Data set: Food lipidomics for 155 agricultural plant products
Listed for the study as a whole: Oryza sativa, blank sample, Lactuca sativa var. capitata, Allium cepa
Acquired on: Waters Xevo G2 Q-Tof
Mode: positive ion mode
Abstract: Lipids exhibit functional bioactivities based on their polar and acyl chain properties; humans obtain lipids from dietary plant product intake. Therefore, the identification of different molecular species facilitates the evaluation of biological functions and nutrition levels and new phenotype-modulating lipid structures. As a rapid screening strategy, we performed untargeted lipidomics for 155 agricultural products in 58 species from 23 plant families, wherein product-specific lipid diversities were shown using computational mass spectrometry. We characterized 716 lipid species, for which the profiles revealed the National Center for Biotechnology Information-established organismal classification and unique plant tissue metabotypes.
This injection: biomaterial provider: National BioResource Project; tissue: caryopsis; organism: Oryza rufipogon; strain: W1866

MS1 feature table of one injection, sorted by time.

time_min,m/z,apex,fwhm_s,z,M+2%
4.02,592.4966,7.9e2,7,-,-
4.02,718.5465,7.3e2,5,-,-
4.03,691.5038,1.9e3,4,-,-
4.03,692.5179,1.3e3,5,-,-
4.03,617.5099,1.1e3,6,-,-
4.03,652.5496,1.1e3,9,1,-
4.05,745.5587,1.1e3,10,-,-
4.05,167.1056,7.8e2,16,-,-
4.05,902.5175,6.8e2,5,-,-
4.05,199.1690,6.3e2,9,-,-
4.06,445.3710,8.8e2,5,-,-
4.06,201.1163,8.0e2,8,-,-
4.06,516.4259,6.8e2,7,-,-
4.07,578.5223,1.7e3,4,-,-
4.07,841.6272,1.1e3,5,-,-
4.07,243.1199,8.8e2,14,-,-
4.07,244.1584,7.0e2,26,-,-
4.07,187.0954,6.8e2,3,-,-
4.08,636.5003,1.8e3,6,1,-
4.08,714.5010,1.3e3,10,-,-
4.08,103.1129,1.0e3,7,-,-
4.08,428.3754,8.7e2,11,-,-
4.08,834.5722,8.7e2,6,-,-
4.08,607.4933,7.8e2,7,-,-
4.09,228.1957,1.6e3,13,-,-
4.09,229.1459,1.2e3,27,-,-
4.09,262.1696,1.0e3,10,-,-
4.09,195.1198,7.9e2,18,-,-
4.09,371.3204,7.3e2,15,-,-
4.09,653.5497,7.2e2,5,-,-
4.09,749.5029,7.1e2,8,-,-
4.09,245.1418,7.0e2,45,-,-
4.09,860.5171,6.7e2,5,-,-
4.10,624.5194,6.8e2,7,-,-
4.15,880.5865,1.8e3,9,1,-
4.15,420.3275,1.1e3,9,-,-
4.15,771.5175,1.0e3,7,-,-
4.15,213.1162,8.5e2,10,-,-
4.15,749.5337,6.8e2,9,-,-
4.15,225.1151,6.5e2,15,-,-
4.17,183.1020,1.6e3,20,-,-
4.17,792.5442,9.9e2,8,-,-
4.20,770.5691,8.2e2,6,-,-
4.20,244.1536,7.0e2,9,-,-
4.22,561.4939,1.5e3,9,-,-
4.22,267.1514,7.6e2,9,-,-
4.23,211.1353,1.4e3,12,-,-
4.23,269.1374,9.3e2,6,-,-
4.26,764.5640,1.6e3,5,-,-
4.26,155.1089,1.2e3,12,-,-
4.26,193.1415,7.2e2,26,-,-
4.26,721.5541,7.0e2,7,-,-
4.27,765.5876,7.1e2,10,-,-
4.31,746.5630,1.9e3,8,-,-
4.31,121.1214,1.6e3,10,-,-
4.31,808.5752,1.3e3,5,-,-
4.31,213.1509,7.8e2,12,-,-
4.33,823.5295,1.3e3,9,-,-
4.33,139.0479,8.1e2,29,-,-
4.33,153.0907,7.0e2,10,-,-
4.37,190.9593,1.4e3,38,-,-
4.37,262.1646,8.5e2,18,-,-
4.37,211.1422,7.0e2,15,-,-
4.42,260.1451,7.3e2,12,-,-
4.42,756.5598,6.7e2,8,-,-
4.42,169.1230,6.7e2,21,-,-
4.42,253.1413,6.1e2,14,-,-
4.44,171.1510,1.5e3,21,-,-
4.44,211.1331,1.1e3,13,-,-
4.44,631.4975,9.6e2,11,-,-
4.44,182.1925,6.6e2,14,-,-
4.44,195.1407,6.3e2,9,-,-
4.48,195.1347,9.0e2,12,-,-
4.48,449.3358,5.9e2,12,-,-
4.50,121.1241,1.1e3,31,-,-
4.50,255.1267,6.0e2,8,-,-
4.52,255.1581,9.6e2,6,-,-
4.54,409.3789,1.1e3,6,-,-
4.54,371.3111,6.9e2,20,-,-
4.54,199.1693,6.5e2,7,-,-
4.56,844.6354,1.8e3,12,-,-
4.58,845.6517,1.7e3,7,-,-
4.58,786.3787,1.1e3,8,-,-
4.58,225.1127,8.0e2,8,-,-
4.58,786.8097,6.7e2,6,-,-
4.60,654.5639,1.3e3,10,-,-
4.62,193.1239,7.0e2,16,-,-
4.64,769.5276,1.5e3,7,-,-
4.64,246.1702,7.9e2,16,-,-
4.66,279.2301,8.4e2,5,-,-
4.66,271.1886,7.3e2,7,-,-
4.66,274.1665,7.2e2,32,-,-
4.66,114.0914,5.9e2,5,-,-
4.68,399.3445,9.3e2,19,-,-
4.68,115.0751,7.0e2,12,-,-
4.68,260.1516,7.0e2,37,-,-
4.68,237.1764,6.9e2,15,-,-
4.68,195.1373,6.4e2,10,-,-
4.70,673.5462,1.1e3,5,-,-
4.70,199.1744,7.1e2,23,-,-
4.72,267.1614,1.1e3,14,-,-
4.72,646.5415,9.9e2,8,-,-
4.72,780.5778,7.5e2,11,-,-
4.72,213.1094,7.0e2,14,-,-
4.74,255.1622,9.6e2,18,-,-
4.74,151.0992,8.9e2,44,-,-
4.74,594.5114,8.0e2,7,-,-
4.74,179.1101,7.3e2,13,-,-
4.74,225.1110,6.7e2,16,-,-
4.76,183.1389,8.0e2,8,-,-
4.76,137.0986,7.9e2,4,-,-
4.76,167.1083,7.6e2,13,-,-
4.76,939.6743,7.2e2,5,-,-
4.77,541.5352,1.8e3,5,-,-
4.77,943.6306,6.6e2,4,-,-
4.77,139.0767,6.3e2,18,-,-
4.77,213.1531,6.3e2,19,-,-
4.79,190.9619,1.4e3,16,-,-
4.79,211.0963,8.3e2,11,-,-
4.79,623.5446,7.6e2,6,-,-
4.79,197.1177,7.3e2,6,-,-
4.79,119.0915,6.4e2,26,-,-
4.79,449.3407,6.0e2,8,-,-
4.79,269.1782,6.0e2,9,-,-
4.81,585.5077,8.2e2,5,-,-
4.81,788.5918,7.6e2,7,-,-
4.81,584.5643,7.4e2,4,-,-
4.81,195.1408,7.3e2,5,-,-
4.81,413.2647,7.0e2,8,-,-
4.81,209.1202,6.9e2,6,-,-
4.82,255.1236,8.6e2,8,-,-
4.82,776.6027,7.8e2,7,1,-
4.82,269.2520,6.4e2,24,-,-
4.84,121.1237,1.5e3,30,-,-
4.84,754.6004,1.3e3,6,-,-
4.84,195.1236,6.2e2,17,-,-
4.85,794.6144,1.5e3,9,-,-
4.85,582.5943,1.0e3,5,-,-
4.85,564.5293,1.0e3,5,-,-
4.85,144.9839,7.8e2,18,-,-
4.85,568.5807,6.3e2,4,-,-
4.85,575.4935,5.8e2,4,-,-
4.86,800.6231,1.6e3,11,-,-
4.86,969.6392,1.1e3,4,-,-
4.86,213.1492,6.8e2,12,-,-
4.86,101.0629,6.1e2,13,-,-
4.86,195.1361,6.0e2,5,-,-
4.87,964.6912,1.3e3,4,-,-
4.87,157.0877,1.1e3,56,-,-
4.87,806.5804,1.0e3,4,-,-
4.87,241.1408,6.5e2,5,-,-
4.87,225.1153,6.2e2,11,-,-
4.87,246.1749,6.0e2,6,-,-
4.88,784.5834,1.4e3,8,-,-
4.88,190.9591,1.3e3,29,-,-
4.88,805.5691,8.3e2,4,-,-
4.88,171.1050,7.0e2,20,-,-
4.88,199.0960,7.0e2,14,-,-
4.89,229.1469,9.1e2,17,-,-
4.89,211.1002,7.2e2,15,-,-
4.90,311.2936,6.5e2,7,-,-
4.92,566.5478,1.4e3,4,-,-
4.92,185.1182,8.8e2,22,-,-
4.92,151.0952,7.3e2,11,-,-
4.92,903.5432,5.9e2,5,-,-
4.93,588.5078,8.0e2,9,-,-
4.93,115.0749,7.4e2,11,-,-
4.95,251.1814,1.7e3,7,-,-
4.95,629.4519,1.2e3,8,-,-
4.95,399.3519,1.1e3,11,1,-
4.95,395.3707,8.5e2,10,-,-
4.95,207.1631,6.5e2,4,-,-
4.97,155.1069,1.2e3,23,-,-
4.97,801.6296,7.2e2,7,-,-
4.97,371.3090,6.9e2,9,-,-
5.00,427.3724,1.3e3,8,-,-
5.00,237.1728,6.6e2,6,-,-
5.00,723.4140,6.4e2,7,-,-
5.02,814.6029,1.7e3,8,-,-
5.02,750.6202,1.6e3,7,-,-
5.02,211.1349,1.4e3,12,-,-
5.02,663.5659,1.3e3,8,-,-
5.02,722.5728,9.3e2,5,-,-
5.02,239.1266,8.8e2,5,-,-
5.02,784.5818,7.5e2,6,-,-
5.02,658.4681,6.8e2,7,-,-
5.04,195.1285,1.2e3,8,-,-
5.04,705.5778,1.0e3,8,-,-
5.04,153.0946,8.4e2,16,-,-
5.04,227.1966,7.9e2,7,-,-
5.05,251.1876,1.5e3,10,-,-
5.05,139.0798,1.4e3,5,-,-
5.05,269.1385,6.4e2,20,-,-
5.07,782.5757,8.1e2,11,-,-
5.07,243.1246,7.0e2,7,-,-
5.09,610.1821,1.3e3,5,-,-
5.09,815.6330,1.0e3,14,-,-
5.09,237.1475,7.1e2,13,-,-
5.09,590.5513,6.8e2,5,-,-
5.11,395.3664,1.3e3,9,-,-
5.11,420.3205,1.3e3,67,-,-
5.11,589.4794,9.3e2,9,-,-
5.11,299.2777,8.7e2,6,-,-
5.11,181.1239,7.4e2,17,-,-
5.13,781.5745,1.1e3,7,-,-
5.13,269.2476,8.3e2,53,-,-
5.13,245.2262,8.2e2,6,-,-
5.13,428.3762,8.0e2,9,-,-
5.15,580.5299,1.2e3,4,-,-
5.15,219.2093,1.1e3,6,-,-
5.15,171.1023,7.9e2,18,-,-
5.15,625.4284,6.0e2,4,-,-
5.16,563.4981,1.4e3,5,-,-
5.16,157.0853,7.9e2,12,-,-
5.16,318.1889,7.6e2,12,-,-
5.16,299.2646,6.3e2,8,-,-
5.16,217.1102,6.1e2,10,-,-
5.16,114.0920,6.0e2,18,-,-
5.16,246.1688,6.0e2,13,-,-
5.16,274.1636,5.9e2,14,-,-
5.17,549.4858,1.5e3,6,-,-
5.17,427.3803,1.5e3,13,-,-
5.17,577.4348,8.9e2,3,-,-
5.17,802.6405,7.4e2,5,-,-
5.17,245.1378,7.4e2,21,-,-
5.17,241.1459,6.5e2,28,-,-
5.18,599.4031,1.2e3,4,-,-
5.18,260.1506,8.3e2,11,-,-
5.18,786.5773,8.2e2,7,-,-
5.18,267.1544,7.9e2,10,-,-
5.18,253.1441,7.2e2,21,-,-
5.20,594.4517,1.3e3,3,-,-
5.20,444.3997,6.4e2,13,-,-
5.21,1187.9583,9.2e2,7,-,-
5.21,193.1450,8.3e2,9,-,-
5.24,726.6273,1.8e3,11,1,-
5.24,195.0664,1.3e3,19,-,-
5.24,610.3751,8.9e2,7,-,-
5.24,830.6519,6.1e2,9,-,-
5.27,591.4419,6.7e2,13,1,-
5.28,251.1838,1.4e3,16,-,-
5.28,151.0993,1.0e3,16,-,-
5.28,223.1334,6.7e2,19,-,-
5.31,724.5994,1.6e3,9,-,-
5.31,195.1301,9.0e2,10,-,-
5.35,752.6382,1.7e3,8,-,-
5.35,634.4824,1.2e3,10,-,-
5.35,302.1994,7.6e2,14,-,-
5.35,260.1456,7.4e2,16,-,-
5.38,706.5924,1.5e3,10,-,-
5.41,193.1423,6.9e2,11,-,-
5.41,239.1650,6.2e2,20,-,-
5.41,444.4047,6.1e2,8,-,-
5.43,659.4814,1.5e3,10,-,-
5.43,816.6475,6.5e2,7,1,-
5.44,420.3215,1.1e3,18,-,-
5.44,851.7001,9.9e2,7,-,-
5.44,393.2879,8.4e2,9,-,-
5.44,245.1399,7.3e2,10,-,-
5.46,882.6368,1.2e3,7,1,-
5.46,786.6049,1.1e3,11,-,-
5.46,288.1865,1.0e3,6,-,-
5.46,205.0849,9.0e2,16,-,-
5.46,371.3100,6.2e2,8,-,-
5.46,139.0524,6.2e2,15,-,-
5.47,129.1030,1.2e3,122,-,-
5.50,153.0931,1.1e3,5,-,-
5.50,144.9848,7.2e2,14,-,-
5.50,237.1749,6.0e2,11,-,-
5.51,600.5601,9.4e2,7,-,-
5.51,239.1257,6.1e2,15,-,-
5.51,444.3971,5.9e2,7,-,-
5.52,592.4897,1.2e3,9,-,-
5.52,187.1240,1.1e3,9,-,-
5.52,288.1788,6.5e2,18,-,-
5.52,244.1531,6.4e2,12,-,-
5.52,185.0812,5.9e2,14,-,-
5.53,789.6309,1.3e3,8,-,-
5.53,227.1242,1.3e3,11,-,-
5.53,588.5350,1.2e3,10,-,-
5.53,179.1057,7.7e2,6,-,-
5.53,209.1157,6.4e2,10,-,-
5.53,213.1488,6.3e2,20,-,-
5.53,227.2038,6.1e2,10,-,-
5.54,371.3190,6.5e2,14,-,-
5.55,157.0871,1.1e3,15,-,-
5.55,155.1073,8.9e2,16,-,-
5.55,786.5778,6.9e2,6,-,-
5.57,569.5150,1.9e3,9,1,-
5.57,682.5982,1.8e3,9,-,-
5.57,588.5464,1.7e3,7,-,-
5.57,619.5169,1.5e3,6,-,-
5.57,601.5312,1.1e3,7,-,-
5.57,283.1540,9.6e2,6,-,-
5.57,655.5896,8.2e2,5,-,-
5.57,271.1558,7.7e2,7,-,-
5.57,853.6474,7.4e2,4,-,-
5.57,828.6474,7.4e2,16,1,-
5.57,237.1662,6.9e2,8,-,-
5.59,684.2016,1.4e3,6,-,-
5.59,683.6010,1.4e3,6,-,-
5.59,1196.0642,8.7e2,6,-,-
5.59,195.1228,7.4e2,23,-,-
5.59,619.5340,6.8e2,8,-,-
5.59,657.5919,6.1e2,7,-,-
5.61,251.1837,1.7e3,12,-,-
5.61,613.4659,8.0e2,5,-,-
5.61,269.1707,6.9e2,14,-,-
5.62,928.7399,6.6e2,10,-,-
5.66,627.5604,1.2e3,12,-,-
5.66,847.6969,7.9e2,6,-,-
5.71,638.4448,1.4e3,9,-,-
5.71,171.1484,9.7e2,10,-,-
5.73,197.1176,8.9e2,9,-,-
5.73,225.1130,7.5e2,17,-,-
5.73,701.4883,6.8e2,9,-,-
5.75,653.5903,1.7e3,4,-,-
5.75,754.6426,1.0e3,12,-,-
5.75,213.1129,8.6e2,12,-,-
5.75,119.0888,7.1e2,8,-,-
5.76,710.6110,8.2e2,13,-,-
5.76,709.5929,8.0e2,8,-,-
5.76,267.1455,6.6e2,11,-,-
5.76,371.3122,5.8e2,11,-,-
5.78,828.6936,1.5e3,13,1,-
5.78,596.5979,8.0e2,4,-,-
5.78,213.1095,7.8e2,17,-,-
5.79,806.6777,8.9e2,7,-,-
5.79,802.6532,8.3e2,4,-,-
5.79,139.0418,7.2e2,4,-,-
5.79,144.9820,6.6e2,7,-,-
5.81,237.1688,8.2e2,7,-,-
5.81,197.1142,6.4e2,5,-,-
5.81,685.5079,6.3e2,5,-,-
5.82,211.1327,1.3e3,11,-,-
5.82,795.6105,7.4e2,11,-,-
5.83,251.1873,1.4e3,26,-,-
5.83,651.6559,1.3e3,3,-,-
5.83,670.5467,1.3e3,5,-,-
5.83,828.6729,1.1e3,9,-,-
5.83,692.6094,9.7e2,7,-,-
5.83,669.5415,9.5e2,7,-,-
5.83,850.6783,6.5e2,2,-,-
5.83,856.6846,6.2e2,8,-,-
5.85,130.1573,7.4e2,9,-,-
5.86,371.3153,9.8e2,9,-,-
5.86,229.1429,9.8e2,24,-,-
5.87,190.9580,1.8e3,74,-,-
5.87,155.1090,9.2e2,7,-,-
5.87,444.3978,7.5e2,4,-,-
5.87,854.6852,1.8e3,5,1,-
5.87,338.3460,1.1e3,4,-,-
5.87,237.1775,7.3e2,4,-,-
5.87,872.6340,6.6e2,10,-,-
5.87,384.3432,5.8e2,2,-,-
5.87,183.1012,1.4e3,15,-,-
5.87,139.0507,7.5e2,7,-,-
5.87,157.0909,6.9e2,4,-,-
5.88,163.1299,6.5e2,3,-,-
5.89,229.1470,8.5e2,3,-,-
5.89,293.1748,8.0e2,10,-,-
5.89,288.1789,7.0e2,9,-,-
5.90,117.0921,6.3e2,7,-,-
5.91,684.6392,1.6e3,2,-,-
5.91,155.1042,6.1e2,2,-,-
5.92,928.7714,9.3e2,5,-,-
5.92,444.4040,8.5e2,4,-,-
5.92,197.1186,8.0e2,6,-,-
5.92,338.3404,5.9e2,4,-,-
5.92,420.3185,1.8e3,12,-,-
5.92,195.1219,8.7e2,1,-,-
5.92,114.0919,6.9e2,2,-,-
5.92,810.6263,1.8e3,3,-,-
5.92,995.7855,7.8e2,4,-,-
5.93,251.1890,1.4e3,5,-,-
5.93,995.7726,7.8e2,4,1,-
5.93,253.1419,7.6e2,4,-,-
5.93,211.0953,6.1e2,5,-,-
5.93,928.7529,1.7e3,2,1,29
5.93,810.6356,1.5e3,5,-,-
5.93,211.1298,1.4e3,4,-,-
5.93,825.6025,8.3e2,3,-,-
5.93,155.1082,7.9e2,6,-,-
5.94,171.1494,1.3e3,20,-,-
5.94,171.1036,8.2e2,7,-,-
5.94,449.3358,7.4e2,5,-,-
5.94,195.1283,6.8e2,3,-,-
5.94,887.5767,6.5e2,1,-,-
5.94,156.1110,6.1e2,4,-,-
5.94,806.6751,9.9e2,3,1,-
5.95,255.1573,1.0e3,6,-,-
5.95,103.1104,9.1e2,6,-,-
5.95,896.7326,7.3e2,1,-,-
5.95,139.0478,6.6e2,7,-,-
5.95,878.7203,6.5e2,3,-,-
5.95,167.1126,7.5e2,4,-,-
5.96,169.0867,1.7e3,32,-,-
5.96,683.6217,1.1e3,1,-,-
5.96,141.0919,8.2e2,4,-,-
5.96,237.1825,6.2e2,1,-,-
